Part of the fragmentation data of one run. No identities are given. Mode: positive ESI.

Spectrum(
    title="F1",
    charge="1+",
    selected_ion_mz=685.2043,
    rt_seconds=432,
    mz=[340.905,342.057,355.004,356.056,359.423,428.488,428.997,430.006,548.632,616.861],
    intensity=[31,25,12,17,4,4,46,100,8,7]
)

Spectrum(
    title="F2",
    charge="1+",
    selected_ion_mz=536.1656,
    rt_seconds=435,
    mz=[281.015,298.693,467.831,502.839,518.766],
    intensity=[50,6,4,40,100]
)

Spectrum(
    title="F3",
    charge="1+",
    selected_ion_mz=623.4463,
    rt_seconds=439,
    mz=[184.069,185.077,486.967,554.885],
    intensity=[100,27,3,10]
)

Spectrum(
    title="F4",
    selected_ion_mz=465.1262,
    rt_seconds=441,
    mz=[251.964,302.958,305.313,328.982,396.976,405.332,418.960,446.457,447.253,448.056],
    intensity=[15,12,7,22,100,20,61,10,27,48]
)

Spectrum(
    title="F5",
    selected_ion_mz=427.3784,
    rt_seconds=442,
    mz=[111.052,129.040,251.188,268.872,286.988,291.034,300.928,358.815,360.058,409.197],
    intensity=[21,38,11,100,42,7,9,20,6,9]
)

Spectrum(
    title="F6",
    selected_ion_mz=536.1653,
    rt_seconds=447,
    mz=[280.966,502.862,518.759],
    intensity=[63,44,100]
)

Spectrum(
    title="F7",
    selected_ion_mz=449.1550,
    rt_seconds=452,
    mz=[236.080,312.845,380.902,432.972],
    intensity=[100,7,15,15]
)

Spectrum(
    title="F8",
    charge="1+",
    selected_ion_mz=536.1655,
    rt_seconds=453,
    mz=[221.118,281.013,467.725,502.796,518.783],
    intensity=[4,52,3,46,100]
)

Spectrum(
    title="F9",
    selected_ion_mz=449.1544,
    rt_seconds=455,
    mz=[236.027,312.968,380.850,403.048,405.004,433.024],
    intensity=[100,8,19,8,3,11]
)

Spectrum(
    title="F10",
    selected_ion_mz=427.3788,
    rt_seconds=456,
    mz=[129.168,185.229,268.904,287.104,290.935,300.979,315.212,358.775,381.065,409.247],
    intensity=[42,4,100,42,5,4,4,34,6,7]
)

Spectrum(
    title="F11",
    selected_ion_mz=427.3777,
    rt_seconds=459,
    mz=[111.058,147.106,268.178,269.008,286.985,291.015,300.903,315.136,358.879,380.899],
    intensity=[9,6,8,100,26,7,12,6,36,9]
)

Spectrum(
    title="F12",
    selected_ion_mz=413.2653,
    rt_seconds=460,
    mz=[171.096,189.172,241.082,269.256,277.006,286.836,301.232,344.859,394.435,395.206],
    intensity=[12,4,4,5,20,5,100,48,7,9]
)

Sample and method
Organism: Mus musculus
MS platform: LTQ-FT Thermo Scientific
Sample: method: TG positive mode LC-MS, LTQ ion trap; treatment: fed normal chow diet; material: hepatocyte lipid droplets; genotype: wild type
Data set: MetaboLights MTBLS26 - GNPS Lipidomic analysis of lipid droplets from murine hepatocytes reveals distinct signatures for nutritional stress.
